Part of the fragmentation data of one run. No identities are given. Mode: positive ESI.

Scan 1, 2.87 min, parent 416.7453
Peak m/z	abundance
414.231	20
229.157	100
229.125	16
211.149	19
201.127	24
187.112	15
183.154	32
171.154	16
162.058	32
161.097	28
159.081	25
157.101	20
147.116	25
136.079	33
130.091	20
129.106	19
120.086	18
116.075	20
110.075	40
102.061	19
86.101	40
70.070	25

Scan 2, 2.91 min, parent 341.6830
Peak m/z	abundance
324.134	13
306.121	12
280.157	5
267.111	8
253.098	8
252.112	7
249.100	7
221.107	9
207.091	9
200.142	4
186.126	4
176.085	5
167.074	17
162.059	8
159.080	5
156.083	6
141.106	5
136.079	4
120.084	4
111.078	4
110.075	100
86.101	27

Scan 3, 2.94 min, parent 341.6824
Peak m/z	abundance
324.132	13
306.123	11
288.114	5
267.110	7
253.097	7
252.113	5
249.103	6
235.087	4
221.107	9
207.092	6
186.127	4
176.085	6
167.074	5
159.081	5
156.081	4
141.106	5
127.090	3
122.076	4
111.080	7
110.075	100
93.049	4
86.101	24

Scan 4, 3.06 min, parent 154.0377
Peak m/z	abundance
147.066	10
146.064	81
145.054	7
144.048	6
133.053	7
132.048	39
130.068	30
129.061	100
128.053	69
117.060	7
107.053	6
105.047	5
104.054	11
102.051	13
95.054	6
91.060	6

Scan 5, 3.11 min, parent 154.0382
Peak m/z	abundance
147.066	5
146.064	50
145.060	7
132.047	36
130.068	38
129.062	100
128.054	71
119.023	4
118.069	6
117.062	13
105.049	5
104.054	16
103.052	5
102.050	16
91.058	4
89.042	4

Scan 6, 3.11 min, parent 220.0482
Peak m/z	abundance
204.033	6
202.021	32
186.026	8
184.055	8
184.010	15
183.027	6
174.024	13
162.058	11
162.022	7
160.027	9
156.059	23
147.068	7
146.064	100
145.056	13
144.049	7
132.048	7
130.071	10
128.053	30
120.085	9
118.070	12
117.060	14
107.053	12

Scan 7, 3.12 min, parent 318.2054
Peak m/z	abundance
284.048	17
267.041	14
266.038	100
248.028	34
240.058	19
238.042	24
222.046	20
220.032	33
219.138	78
204.035	15
201.126	19
187.112	14
173.133	63
159.118	36
146.064	48
136.080	14
132.106	83
120.085	46
110.075	33
86.100	39
84.086	22
72.086	51

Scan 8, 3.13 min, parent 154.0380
Peak m/z	abundance
146.063	43
145.057	10
144.048	14
133.055	12
132.047	41
130.068	34
129.060	100
128.054	89
117.062	7
116.054	5
110.065	6
107.055	6
105.050	4
104.054	10
102.050	14
95.055	5
91.058	5
77.041	4
75.026	6

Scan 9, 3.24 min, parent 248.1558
Peak m/z	abundance
229.207	6
226.097	13
225.095	100
211.077	5
210.071	15
207.084	6
197.099	7
182.076	8
181.068	5
179.088	5
155.122	59
131.054	11
129.143	6
120.060	8
119.053	7
113.076	13
112.116	22
107.053	13
104.066	6
103.058	7
91.058	7
84.086	15

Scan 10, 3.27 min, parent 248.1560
Peak m/z	abundance
229.205	4
226.098	15
225.095	100
211.077	5
210.071	17
207.084	6
197.099	5
182.076	8
179.089	7
156.125	5
155.122	60
131.054	11
129.143	5
120.061	9
119.053	7
113.075	14
112.116	23
107.054	13
104.066	7
103.059	6
91.059	10
84.086	16

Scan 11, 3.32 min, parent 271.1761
Peak m/z	abundance
212.178	5
206.121	11
197.132	5
191.074	52
165.095	30
163.080	29
156.125	6
155.122	59
151.079	9
150.071	56
149.062	5
148.056	11
135.048	19
133.068	6
129.143	5
121.070	11
113.075	11
112.116	44
108.056	8
107.053	100
105.074	5
84.085	18

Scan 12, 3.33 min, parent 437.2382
Peak m/z	abundance
437.237	100
305.131	9
287.119	13
269.108	4
227.107	5
204.138	4
201.127	5
199.112	6
175.121	4
173.133	14
173.097	4
166.090	5
159.095	4
148.080	9
147.117	4
136.080	10
129.107	4
120.084	11
110.076	8
86.102	10
84.084	4
70.071	4

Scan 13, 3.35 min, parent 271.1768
Peak m/z	abundance
229.206	6
206.121	11
191.075	44
165.095	18
163.079	21
156.125	7
155.122	53
151.077	11
150.072	54
149.062	4
148.055	9
135.048	17
134.076	5
133.069	5
129.144	6
121.069	7
120.085	5
113.075	13
112.116	36
108.057	7
107.053	100
84.086	20

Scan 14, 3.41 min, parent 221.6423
Peak m/z	abundance
207.124	3
206.122	23
163.061	2
162.060	16
149.064	3
134.064	2
121.068	4
108.056	8
107.053	100
105.049	4
72.086	5

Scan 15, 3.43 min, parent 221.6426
Peak m/z	abundance
206.121	23
165.030	2
162.059	13
149.063	3
144.049	2
121.069	5
108.057	6
107.053	100
105.049	3
84.084	3
72.086	3

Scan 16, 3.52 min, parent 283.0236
Peak m/z	abundance
235.004	6
179.031	2
156.016	20
154.018	4
153.023	7
152.021	100
146.064	3
132.015	15
120.085	3
110.074	4
108.049	12
92.053	11
86.010	4

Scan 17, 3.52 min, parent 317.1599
Peak m/z	abundance
317.160	85
287.049	13
246.141	7
245.140	100
177.057	8
175.123	10
167.077	7
164.116	6
159.094	14
158.123	9
157.136	8
149.064	7
148.079	9
130.090	6
130.068	13
120.085	39
116.074	8
110.075	18
109.105	7
98.101	12
86.101	31
84.050	9

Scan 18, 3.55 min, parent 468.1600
Peak m/z	abundance
468.159	90
455.257	44
443.967	9
324.231	8
307.206	11
306.221	5
294.221	6
277.194	8
250.147	16
236.131	41
235.147	8
206.121	100
205.138	5
179.073	5
177.058	7
159.093	4
149.065	5
137.064	14
136.079	7
120.086	11
107.054	9
86.101	8

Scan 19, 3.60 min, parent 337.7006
Peak m/z	abundance
274.119	12
254.114	4
251.110	5
217.089	4
208.055	4
195.090	4
177.107	16
164.074	7
159.097	10
147.116	5
143.121	10
143.050	5
138.058	4
136.079	5
132.085	8
130.070	6
121.089	10
120.085	100
116.074	5
110.076	7
103.058	4
86.100	19

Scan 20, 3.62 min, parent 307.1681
Peak m/z	abundance
182.085	5
165.078	8
164.074	100
153.078	2
152.075	13
139.098	2
138.095	56
137.083	6
136.080	70
126.096	3
124.081	6
123.070	2
122.064	4
120.086	2
110.076	3
107.054	2

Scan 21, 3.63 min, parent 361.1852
Peak m/z	abundance
361.187	76
303.181	2
290.166	13
289.165	100
281.008	4
235.004	5
175.123	2
170.064	4
159.096	6
147.118	3
137.062	4
131.088	2
130.069	3
123.085	2
120.085	9
116.075	3
110.073	4
86.101	5
84.086	3

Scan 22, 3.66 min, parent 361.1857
Peak m/z	abundance
361.186	74
291.176	3
290.167	10
289.166	100
281.009	3
235.002	5
221.150	2
201.127	2
199.183	3
196.064	3
175.125	2
171.080	3
170.063	6
159.093	10
155.087	2
136.079	4
132.085	6
130.069	4
120.085	8
110.076	8
91.058	3
86.101	14

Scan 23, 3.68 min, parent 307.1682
Peak m/z	abundance
291.173	3
196.011	2
182.085	8
180.109	3
177.015	6
166.089	10
165.078	9
164.075	100
152.074	10
139.098	3
138.096	60
137.084	5
137.063	2
136.080	73
130.069	3
126.096	7
124.079	11
123.071	4
122.063	3
120.086	3
110.074	3
83.091	4

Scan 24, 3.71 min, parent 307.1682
Peak m/z	abundance
241.196	3
229.056	4
228.051	5
182.084	7
180.104	4
166.091	11
165.077	8
164.074	100
162.058	4
152.074	11
139.097	4
138.095	62
137.083	4
136.080	83
133.105	3
130.070	4
126.095	12
124.079	14
123.072	3
122.064	4
120.087	4
110.076	7

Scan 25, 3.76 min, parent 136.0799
Peak m/z	abundance
136.081	7
119.075	5
118.069	32
117.062	47
91.059	100

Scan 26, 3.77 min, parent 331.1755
Peak m/z	abundance
331.176	94
329.151	4
267.117	2
261.161	2
260.160	9
259.156	100
145.104	2
136.081	3
120.084	5
70.071	2

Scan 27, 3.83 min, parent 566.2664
Peak m/z	abundance
375.168	13
349.167	12
331.154	34
278.117	12
263.143	9
235.122	47
234.139	22
233.153	34
215.143	9
212.105	20
187.147	14
162.080	11
160.099	17
159.095	100
136.079	18
132.106	23
132.084	10
131.072	13
130.069	92
120.086	14
110.076	32
86.102	17

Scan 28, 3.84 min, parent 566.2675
Peak m/z	abundance
512.229	11
332.150	9
331.154	33
236.124	8
235.124	42
234.139	20
233.154	31
212.107	25
187.148	10
187.090	10
162.082	9
160.098	18
159.096	100
136.079	18
132.106	15
132.085	10
131.073	13
130.069	100
120.085	11
116.074	9
110.075	26
86.101	18

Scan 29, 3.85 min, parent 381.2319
Peak m/z	abundance
379.242	10
327.201	10
219.154	12
200.143	11
187.147	19
185.169	10
180.107	21
175.122	10
168.108	16
159.096	11
157.104	10
147.121	11
137.065	10
136.078	13
130.067	9
124.081	12
121.087	11
120.084	100
110.074	14
91.060	11
86.099	18
70.069	17

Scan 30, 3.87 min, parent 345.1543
Peak m/z	abundance
345.155	100
327.098	6
287.149	11
281.096	5
279.133	5
274.136	9
273.134	93
263.080	4
251.083	6
215.129	5
162.060	4
159.098	6
147.120	7
144.087	4
137.063	7
132.089	5
131.089	4
120.085	8
116.076	5
105.073	5
86.100	9
84.087	6

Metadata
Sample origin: Mus musculus
Instrument: impact
Sample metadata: infection phase: post; material: feces; method: LC-MS C18 positive ESI, maXis Impact; time: day 14 post-infection; extract: 50% methanol; health: healthy; treatment: uninfected control; latitude and longitude as deposited: 32.84 N, 117.26 W
Keywords: Chagas, fecal, Trypanosoma cruzi
